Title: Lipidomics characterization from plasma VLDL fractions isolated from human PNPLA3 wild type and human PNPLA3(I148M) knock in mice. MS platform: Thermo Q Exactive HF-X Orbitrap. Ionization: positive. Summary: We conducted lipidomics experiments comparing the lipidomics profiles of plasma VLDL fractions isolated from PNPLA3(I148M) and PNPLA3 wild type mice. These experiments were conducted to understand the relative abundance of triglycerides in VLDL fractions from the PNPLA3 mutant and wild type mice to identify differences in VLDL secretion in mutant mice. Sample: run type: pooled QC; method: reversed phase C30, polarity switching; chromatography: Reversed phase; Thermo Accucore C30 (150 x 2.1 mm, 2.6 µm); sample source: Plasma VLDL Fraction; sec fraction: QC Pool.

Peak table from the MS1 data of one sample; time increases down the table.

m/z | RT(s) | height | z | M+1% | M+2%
265.1319 | 1029 | 2.0e5 | - | - | -
413.2656 | 1029 | 1.9e5 | - | - | -
313.1429 | 1029 | 1.9e5 | - | - | -
758.7121 | 1030 | 1.9e5 | - | - | -
778.7216 | 1031 | 3.1e5 | 1 | 31 | -
763.7017 | 1031 | 2.4e5 | - | - | -
1080.9446 | 1031 | 2.0e5 | - | - | -
812.7016 | 1032 | 2.6e5 | - | - | -
523.4515 | 1033 | 2.5e5 | - | - | -
565.4613 | 1033 | 2.0e5 | - | - | -
595.5067 | 1033 | 4.0e5 | - | - | -
811.7023 | 1033 | 2.5e5 | - | - | -
266.1470 | 1033 | 2.1e5 | - | - | -
1294.3830 | 1034 | 2.7e5 | - | - | -
1292.3838 | 1034 | 2.2e5 | 1 | 113 | -
761.7260 | 1035 | 2.1e5 | 1 | 47 | -
1295.3824 | 1035 | 2.1e5 | - | - | -
705.7221 | 1036 | 4.0e5 | - | - | -
553.3889 | 1037 | 2.6e5 | - | - | -
743.6770 | 1037 | 1.9e5 | - | - | -
651.5723 | 1038 | 2.3e5 | 1 | 39 | -
774.7073 | 1039 | 2.0e5 | - | - | -
315.1221 | 1040 | 2.0e5 | - | - | -
799.6942 | 1041 | 2.2e5 | - | - | -
1063.9479 | 1042 | 7.1e5 | - | - | -
360.1798 | 1042 | 3.5e5 | - | - | -
817.7062 | 1043 | 4.6e5 | - | - | -
517.2554 | 1043 | 2.6e5 | - | - | -
303.1797 | 1043 | 2.1e5 | - | - | -
297.0824 | 1043 | 1.9e5 | - | - | -
1050.9354 | 1043 | 4.1e5 | - | - | -
565.5369 | 1043 | 2.4e5 | - | - | -
549.4817 | 1043 | 2.3e5 | - | - | -
1012.9332 | 1043 | 7.2e5 | 1 | 68 | -
995.3296 | 1043 | 2.8e5 | - | - | -
395.3552 | 1043 | 1.9e5 | - | - | -
1026.9466 | 1044 | 4.2e5 | - | - | -
571.4602 | 1044 | 3.5e5 | - | - | -
667.6615 | 1044 | 2.5e5 | - | - | -
997.3280 | 1044 | 2.1e5 | - | - | -
1064.9509 | 1044 | 5.4e5 | - | - | -
717.6682 | 1044 | 3.7e5 | - | - | -
534.5435 | 1044 | 3.1e5 | 1 | 52 | -
802.7012 | 1044 | 3.0e5 | - | - | -
758.2203 | 1044 | 1.8e5 | - | - | -
1011.9146 | 1045 | 6.0e5 | - | - | -
275.2769 | 1045 | 2.7e5 | - | - | -
551.2396 | 1045 | 2.6e5 | - | - | -
549.5394 | 1045 | 2.5e5 | - | - | -
716.5502 | 1045 | 2.4e5 | - | - | -
256.1750 | 1045 | 1.9e5 | - | - | -
649.6591 | 1045 | 1.9e5 | - | - | -
1049.9321 | 1045 | 6.4e5 | - | - | -
996.3286 | 1045 | 3.6e5 | - | - | -
1201.3419 | 1045 | 2.3e5 | - | - | -
970.8896 | 1046 | 6.9e5 | - | - | -
773.5368 | 1046 | 3.6e5 | - | - | -
246.2423 | 1046 | 2.6e5 | - | - | -
998.9216 | 1046 | 5.4e5 | 1 | 62 | -
214.2363 | 1046 | 4.6e5 | - | - | -
672.5250 | 1046 | 3.8e5 | - | - | -
1311.1821 | 1046 | 3.5e5 | - | - | -
453.3969 | 1046 | 3.3e5 | - | - | -
744.6976 | 1046 | 2.3e5 | - | - | -
220.9342 | 1046 | 2.2e5 | - | - | -
659.5126 | 1046 | 2.2e5 | - | - | -
384.3250 | 1047 | 4.1e5 | - | - | -
1139.4303 | 1047 | 3.9e5 | - | - | -
663.6387 | 1047 | 3.1e5 | - | - | -
1181.3252 | 1047 | 8.4e5 | - | - | -
443.1820 | 1047 | 3.0e5 | - | - | -
1115.2884 | 1048 | 9.3e5 | 1 | 81 | -
302.5553 | 1048 | 8.3e5 | - | - | -
512.3004 | 1048 | 3.4e5 | - | - | -
409.3710 | 1048 | 2.4e5 | - | - | -
1138.3072 | 1049 | 5.4e5 | - | - | -
230.1232 | 1049 | 4.7e5 | - | - | -
1175.3377 | 1049 | 3.5e5 | - | - | -
1224.3745 | 1049 | 3.2e5 | - | - | -
1120.3116 | 1049 | 4.8e5 | - | - | -
541.4493 | 1049 | 3.3e5 | - | - | -
1194.4215 | 1050 | 3.3e5 | - | - | -
255.0658 | 1050 | 2.6e5 | - | - | -
283.0807 | 1050 | 2.3e5 | - | - | -
1130.1254 | 1050 | 6.8e5 | 3 | 285 | -
1182.3265 | 1050 | 5.8e5 | - | - | -
1117.2884 | 1050 | 5.6e5 | - | - | -
380.3363 | 1050 | 5.0e5 | - | - | -
1128.5910 | 1050 | 4.1e5 | 1 | 107 | -
663.6378 | 1050 | 3.3e5 | - | - | -
282.8313 | 1050 | 3.2e5 | - | - | -
1141.4632 | 1051 | 8.2e5 | 1 | 68 | -
1140.4521 | 1051 | 7.2e5 | - | - | -
591.5636 | 1051 | 6.9e5 | - | - | -
1213.3544 | 1051 | 6.7e5 | - | - | -
1288.1105 | 1051 | 6.7e5 | - | - | -
1128.6277 | 1051 | 4.2e5 | - | - | -
1130.6253 | 1051 | 3.5e5 | - | - | -
1121.2991 | 1051 | 3.1e5 | - | - | -
281.8257 | 1051 | 1.9e5 | - | - | -
1130.5032 | 1051 | 7.2e5 | - | - | -
214.2486 | 1051 | 6.5e5 | - | - | -
282.3230 | 1051 | 6.0e5 | - | - | -
282.5727 | 1051 | 4.6e5 | 2 | 56 | -
505.5092 | 1051 | 4.5e5 | - | - | -
282.3325 | 1051 | 4.3e5 | - | - | -
282.5818 | 1051 | 4.1e5 | - | - | -
282.0820 | 1051 | 4.1e5 | - | - | -
562.5739 | 1051 | 3.3e5 | - | - | -
605.5431 | 1051 | 2.7e5 | - | - | -
302.5618 | 1051 | 9.9e5 | - | - | -
282.0727 | 1051 | 5.3e5 | - | - | -
1131.0378 | 1051 | 4.4e5 | - | - | -
282.8230 | 1051 | 3.9e5 | - | - | -
281.9538 | 1051 | 3.4e5 | - | - | -
1128.9996 | 1052 | 5.0e5 | 2 | 141 | -
731.6848 | 1052 | 4.3e5 | - | - | -
1312.1877 | 1052 | 3.9e5 | - | - | -
628.4987 | 1052 | 3.9e5 | - | - | -
1223.3705 | 1052 | 3.6e5 | - | - | -
453.3966 | 1052 | 3.3e5 | - | - | -
220.9339 | 1052 | 2.9e5 | - | - | -
1179.3237 | 1052 | 7.8e5 | 1 | 106 | -
1200.3410 | 1052 | 7.2e5 | 1 | 58 | -
1183.3253 | 1052 | 3.6e5 | - | - | -
1054.2958 | 1052 | 3.5e5 | - | - | -
250.1772 | 1052 | 3.2e5 | - | - | -
288.9214 | 1052 | 2.6e5 | - | - | -
1118.3417 | 1053 | 7.2e5 | - | - | -
1139.4356 | 1053 | 7.0e5 | - | - | -
1117.3552 | 1053 | 6.6e5 | - | - | -
1174.3406 | 1053 | 5.9e5 | - | - | -
468.3889 | 1053 | 5.8e5 | - | - | -
1129.0425 | 1053 | 4.6e5 | 1 | 98 | -
773.5356 | 1053 | 3.7e5 | - | - | -
1143.4858 | 1053 | 3.2e5 | - | - | -
714.6556 | 1053 | 2.8e5 | - | - | -
592.5673 | 1053 | 2.8e5 | - | - | -
452.3206 | 1053 | 2.5e5 | - | - | -
1119.3270 | 1053 | 6.5e5 | - | - | -
1289.1142 | 1053 | 5.3e5 | - | - | -
1129.9986 | 1053 | 5.0e5 | 1 | 76 | -
226.9509 | 1053 | 4.4e5 | - | - | -
577.5115 | 1053 | 3.8e5 | - | - | -
517.2554 | 1053 | 3.5e5 | - | - | -
679.6342 | 1053 | 3.3e5 | - | - | -
995.9097 | 1053 | 3.1e5 | - | - | -
553.3887 | 1053 | 2.6e5 | - | - | -
549.4809 | 1053 | 2.6e5 | - | - | -
563.5329 | 1054 | 7.1e5 | - | - | -
723.5097 | 1054 | 2.8e5 | - | - | -
940.8494 | 1054 | 2.7e5 | - | - | -
313.1428 | 1054 | 1.9e5 | - | - | -
1246.1607 | 1054 | 1.0e6 | 1 | 95 | 54
1311.1790 | 1054 | 4.3e5 | - | - | -
628.1930 | 1054 | 2.8e5 | - | - | -
688.5200 | 1054 | 2.6e5 | - | - | -
1269.1401 | 1055 | 6.7e5 | - | - | -
760.6912 | 1055 | 4.6e5 | - | - | -
986.9135 | 1055 | 3.2e5 | - | - | -
246.2422 | 1055 | 2.5e5 | - | - | -
1056.2945 | 1055 | 3.0e5 | - | - | -
551.4823 | 1056 | 4.5e5 | 1 | 37 | -
395.3551 | 1056 | 2.5e5 | - | - | -
649.6593 | 1056 | 2.3e5 | - | - | -
249.1542 | 1056 | 2.1e5 | - | - | -
565.5362 | 1056 | 2.6e5 | - | - | -
1348.1829 | 1056 | 2.1e5 | - | - | -
463.1296 | 1057 | 2.1e5 | - | - | -
310.2348 | 1057 | 2.0e5 | - | - | -
1310.1679 | 1057 | 2.0e5 | - | - | -
392.3127 | 1057 | 1.9e5 | - | - | -
255.0660 | 1057 | 3.3e5 | - | - | -
271.2262 | 1057 | 2.0e5 | - | - | -
512.3000 | 1058 | 3.1e5 | - | - | -
730.6503 | 1058 | 2.5e5 | - | - | -
1368.4019 | 1058 | 2.4e5 | 1 | 95 | -
799.6941 | 1058 | 2.3e5 | - | - | -
251.1487 | 1058 | 2.3e5 | - | - | -
1362.1981 | 1058 | 2.0e5 | - | - | -
209.1532 | 1058 | 1.9e5 | - | - | -
661.6601 | 1058 | 1.9e5 | - | - | -
998.9211 | 1058 | 1.8e5 | - | - | -
551.2394 | 1058 | 2.6e5 | - | - | -
549.5401 | 1058 | 2.5e5 | - | - | -
568.4786 | 1058 | 2.4e5 | - | - | -
223.0632 | 1058 | 2.1e5 | - | - | -
1065.9272 | 1059 | 2.0e5 | - | - | -
532.4102 | 1059 | 2.7e5 | - | - | -
1079.9415 | 1060 | 2.5e5 | - | - | -
523.4515 | 1063 | 2.1e5 | - | - | -
811.7019 | 1064 | 2.2e5 | - | - | -
778.7215 | 1064 | 3.3e5 | 1 | 32 | -
537.5049 | 1064 | 2.3e5 | - | - | -
1080.9454 | 1066 | 2.2e5 | - | - | -
443.1820 | 1066 | 2.0e5 | - | - | -
400.3202 | 1067 | 2.3e5 | - | - | -
651.5715 | 1067 | 2.4e5 | 1 | 63 | -
624.5420 | 1067 | 1.9e5 | - | - | -
1001.9037 | 1068 | 3.0e5 | - | - | -
607.5443 | 1068 | 2.5e5 | - | - | -
541.4495 | 1069 | 2.5e5 | - | - | -
239.1273 | 1069 | 2.9e5 | - | - | -
352.3202 | 1069 | 2.2e5 | - | - | -
743.6766 | 1069 | 2.1e5 | - | - | -
620.5985 | 1069 | 2.0e5 | - | - | -
1256.3451 | 1070 | 6.4e5 | - | - | -
1000.8996 | 1070 | 4.5e5 | - | - | -
305.2677 | 1070 | 3.8e5 | - | - | -
1204.0807 | 1070 | 3.2e5 | - | - | -
1202.4588 | 1070 | 7.0e5 | - | - | -
1215.5898 | 1070 | 6.7e5 | - | - | -
1192.2456 | 1070 | 6.3e5 | - | - | -
564.5353 | 1070 | 4.2e5 | - | - | -
303.1795 | 1070 | 2.2e5 | - | - | -
432.2791 | 1070 | 1.9e5 | - | - | -
1298.3889 | 1071 | 3.0e5 | - | - | -
343.1533 | 1071 | 2.8e5 | - | - | -
1070.3462 | 1071 | 2.6e5 | 1 | 74 | -
605.6005 | 1071 | 3.7e5 | - | - | -
1224.2624 | 1071 | 2.8e5 | - | - | -
341.1079 | 1071 | 2.7e5 | - | - | -
445.1192 | 1071 | 2.0e5 | - | - | -
214.2476 | 1072 | 5.2e5 | - | - | -
1068.3464 | 1072 | 3.5e5 | - | - | -
688.5191 | 1072 | 2.9e5 | - | - | -
718.6131 | 1072 | 2.8e5 | - | - | -
300.2010 | 1072 | 2.1e5 | - | - | -
223.0629 | 1072 | 1.9e5 | - | - | -
1236.3465 | 1072 | 7.7e5 | - | - | -
1254.3430 | 1072 | 6.8e5 | - | - | -
1202.5428 | 1072 | 5.9e5 | - | - | -
399.2497 | 1072 | 3.7e5 | - | - | -
986.8837 | 1072 | 3.3e5 | - | - | -
577.5701 | 1072 | 2.7e5 | - | - | -
228.2317 | 1072 | 2.5e5 | - | - | -
344.2269 | 1072 | 2.5e5 | - | - | -
1299.3873 | 1072 | 1.9e5 | - | - | -
302.5555 | 1073 | 5.6e5 | - | - | -
688.6330 | 1073 | 3.8e5 | - | - | -
1275.3611 | 1073 | 5.3e5 | - | - | -
596.5962 | 1073 | 2.4e5 | - | - | -
1203.5425 | 1074 | 7.1e5 | 1 | 93 | -
300.5773 | 1074 | 5.3e5 | - | - | -
549.4808 | 1074 | 4.0e5 | - | - | -
233.0779 | 1074 | 2.7e5 | - | - | -
683.6562 | 1074 | 1.0e6 | - | - | -
1255.3439 | 1074 | 7.5e5 | - | - | -
1253.3433 | 1074 | 7.2e5 | - | - | -
214.2511 | 1074 | 4.3e5 | - | - | -
577.5104 | 1074 | 3.4e5 | - | - | -
1203.1255 | 1075 | 7.9e5 | 3 | 144 | -
684.6109 | 1075 | 7.5e5 | - | - | -
1216.6049 | 1075 | 7.3e5 | 1 | 69 | -
1205.1223 | 1075 | 6.8e5 | - | - | -
1214.5693 | 1075 | 6.0e5 | - | - | -
1204.5857 | 1075 | 5.1e5 | 1 | 71 | -
1006.8579 | 1075 | 4.1e5 | - | - | -
300.5873 | 1075 | 3.7e5 | - | - | -
1194.2174 | 1075 | 3.4e5 | - | - | -
301.0871 | 1075 | 3.3e5 | - | - | -
939.8474 | 1075 | 2.7e5 | - | - | -
731.6844 | 1075 | 2.4e5 | - | - | -
716.5494 | 1075 | 2.2e5 | - | - | -
246.2422 | 1075 | 2.1e5 | - | - | -
301.0772 | 1075 | 4.3e5 | 2 | 57 | -
301.3271 | 1075 | 3.2e5 | - | - | -
497.4230 | 1075 | 2.7e5 | - | - | -
1296.3908 | 1076 | 3.7e5 | - | - | -
610.1830 | 1076 | 3.5e5 | - | - | -
1203.0377 | 1076 | 2.9e5 | - | - | -
338.3409 | 1076 | 2.5e5 | - | - | -
302.5597 | 1076 | 9.1e5 | - | - | -
1204.1240 | 1076 | 8.0e5 | - | - | -
214.2431 | 1076 | 7.8e5 | - | - | -
1193.2336 | 1076 | 5.3e5 | - | - | -
666.6008 | 1076 | 4.8e5 | - | - | -
1257.3452 | 1076 | 4.6e5 | - | - | -
302.5528 | 1076 | 4.5e5 | - | - | -
300.8276 | 1076 | 4.4e5 | - | - | -
1249.3577 | 1076 | 4.4e5 | - | - | -
744.6956 | 1076 | 3.2e5 | - | - | -
302.3046 | 1076 | 2.7e5 | - | - | -
1188.3088 | 1077 | 9.8e5 | 1 | 104 | 92
394.3522 | 1077 | 8.8e5 | - | - | -
672.6259 | 1077 | 4.3e5 | - | - | -
702.5362 | 1077 | 4.1e5 | - | - | -
301.3368 | 1077 | 3.4e5 | - | - | -
477.4775 | 1077 | 2.7e5 | - | - | -
302.5655 | 1077 | 4.1e5 | - | - | -
763.7015 | 1077 | 3.9e5 | - | - | -
300.8376 | 1077 | 3.1e5 | - | - | -
415.2106 | 1077 | 2.8e5 | - | - | -
679.5690 | 1077 | 2.1e5 | - | - | -
1001.9042 | 1078 | 4.5e5 | - | - | -
1224.2649 | 1078 | 2.8e5 | 1 | 85 | -
651.6469 | 1078 | 3.2e5 | - | - | -
1192.3172 | 1078 | 3.2e5 | - | - | -
629.5009 | 1078 | 2.2e5 | - | - | -
700.6350 | 1078 | 2.1e5 | - | - | -
665.5979 | 1078 | 8.5e5 | - | - | -
415.1266 | 1078 | 3.0e5 | - | - | -
1297.3915 | 1078 | 2.9e5 | - | - | -
551.2398 | 1078 | 2.9e5 | - | - | -
452.3209 | 1078 | 2.7e5 | - | - | -
1246.1612 | 1078 | 2.3e5 | - | - | -
596.5971 | 1079 | 2.7e5 | - | - | -
253.0903 | 1079 | 2.5e5 | - | - | -
310.2349 | 1079 | 2.2e5 | - | - | -
271.2263 | 1079 | 2.1e5 | - | - | -
283.1746 | 1079 | 1.9e5 | - | - | -
637.6226 | 1079 | 4.5e5 | - | - | -
768.6790 | 1079 | 4.2e5 | - | - | -
632.6333 | 1079 | 3.0e5 | - | - | -
1132.3134 | 1079 | 2.5e5 | - | - | -
250.1772 | 1079 | 2.5e5 | - | - | -
352.3203 | 1079 | 2.5e5 | - | - | -
227.2001 | 1079 | 2.0e5 | - | - | -
760.6920 | 1080 | 4.5e5 | - | - | -
512.3001 | 1080 | 3.7e5 | - | - | -
647.6263 | 1080 | 2.8e5 | - | - | -
607.5446 | 1080 | 2.6e5 | - | - | -
1029.9347 | 1080 | 2.4e5 | - | - | -
244.1902 | 1080 | 3.9e5 | - | - | -
650.6430 | 1081 | 5.5e5 | - | - | -
332.1485 | 1081 | 5.1e5 | - | - | -
546.2843 | 1081 | 2.9e5 | - | - | -
282.2785 | 1081 | 2.7e5 | - | - | -
663.6384 | 1081 | 2.6e5 | - | - | -
303.1796 | 1081 | 2.2e5 | - | - | -
341.1081 | 1081 | 2.1e5 | - | - | -
223.0633 | 1081 | 2.5e5 | - | - | -
1079.9407 | 1081 | 2.5e5 | - | - | -
970.8891 | 1081 | 2.3e5 | - | - | -
703.5388 | 1081 | 1.9e5 | - | - | -
565.4613 | 1082 | 2.1e5 | - | - | -
783.6700 | 1085 | 1.1e6 | - | - | -
778.7213 | 1086 | 3.1e5 | - | - | -
266.1469 | 1087 | 2.7e5 | - | - | -
865.7101 | 1087 | 2.3e5 | 1 | 51 | -
443.1821 | 1087 | 2.2e5 | - | - | -
992.7584 | 1087 | 1.9e5 | - | - | -
315.1220 | 1088 | 2.1e5 | - | - | -
990.7530 | 1088 | 5.0e5 | - | - | -
670.6321 | 1089 | 2.6e5 | - | - | -
509.4742 | 1089 | 2.2e5 | - | - | -
991.7568 | 1090 | 3.9e5 | - | - | -
801.7257 | 1090 | 2.2e5 | - | - | -
1040.7685 | 1090 | 2.2e5 | - | - | -
686.2016 | 1090 | 2.0e5 | - | - | -
864.7065 | 1090 | 4.2e5 | - | - | -
914.7221 | 1090 | 2.9e5 | - | - | -
624.5421 | 1090 | 2.4e5 | - | - | -
995.9099 | 1091 | 5.0e5 | - | - | -
517.2554 | 1091 | 3.4e5 | - | - | -
302.5522 | 1091 | 2.4e5 | - | - | -
814.6918 | 1091 | 1.9e5 | - | - | -
302.5619 | 1091 | 4.2e5 | - | - | -
681.4829 | 1091 | 3.3e5 | - | - | -
659.5980 | 1091 | 3.2e5 | - | - | -
256.1749 | 1091 | 2.5e5 | - | - | -
1012.9362 | 1091 | 2.2e5 | - | - | -
479.4817 | 1091 | 2.2e5 | - | - | -
241.0504 | 1091 | 2.1e5 | - | - | -
553.3888 | 1092 | 3.2e5 | - | - | -
733.6627 | 1092 | 4.2e5 | - | - | -
1331.3628 | 1092 | 4.1e5 | - | - | -
746.5612 | 1092 | 3.1e5 | - | - | -
716.5508 | 1092 | 2.7e5 | - | - | -
549.5396 | 1092 | 2.5e5 | - | - | -
739.5953 | 1092 | 2.4e5 | - | - | -
214.2423 | 1093 | 5.1e5 | - | - | -
364.3413 | 1093 | 3.8e5 | - | - | -
758.7111 | 1093 | 2.4e5 | - | - | -
817.7192 | 1093 | 2.3e5 | - | - | -
535.5021 | 1093 | 2.0e5 | - | - | -
1296.3643 | 1094 | 4.9e5 | - | - | -
1143.3664 | 1094 | 3.5e5 | - | - | -
731.6850 | 1094 | 3.4e5 | - | - | -
233.0780 | 1094 | 2.8e5 | - | - | -
344.2271 | 1094 | 2.4e5 | - | - | -
1265.3262 | 1094 | 5.7e5 | 1 | 50 | -
1280.2082 | 1094 | 5.0e5 | - | - | -
996.9128 | 1094 | 4.5e5 | - | - | -
813.6568 | 1094 | 2.7e5 | - | - | -
315.1218 | 1094 | 2.2e5 | - | - | -
1310.3668 | 1095 | 6.8e5 | - | - | -
290.2684 | 1095 | 5.3e5 | - | - | -
684.2016 | 1095 | 4.3e5 | - | - | -
319.0816 | 1095 | 3.5e5 | - | - | -
1370.4107 | 1095 | 3.2e5 | - | - | -
319.8420 | 1095 | 2.9e5 | - | - | -
802.7002 | 1095 | 2.7e5 | - | - | -
400.3202 | 1095 | 2.5e5 | - | - | -
445.1192 | 1095 | 2.1e5 | - | - | -
1276.4931 | 1095 | 1.0e6 | - | - | -
1323.3785 | 1095 | 4.5e5 | - | - | -
623.5391 | 1095 | 4.2e5 | - | - | -
773.5362 | 1095 | 3.5e5 | - | - | -
1334.4101 | 1095 | 3.3e5 | - | - | -
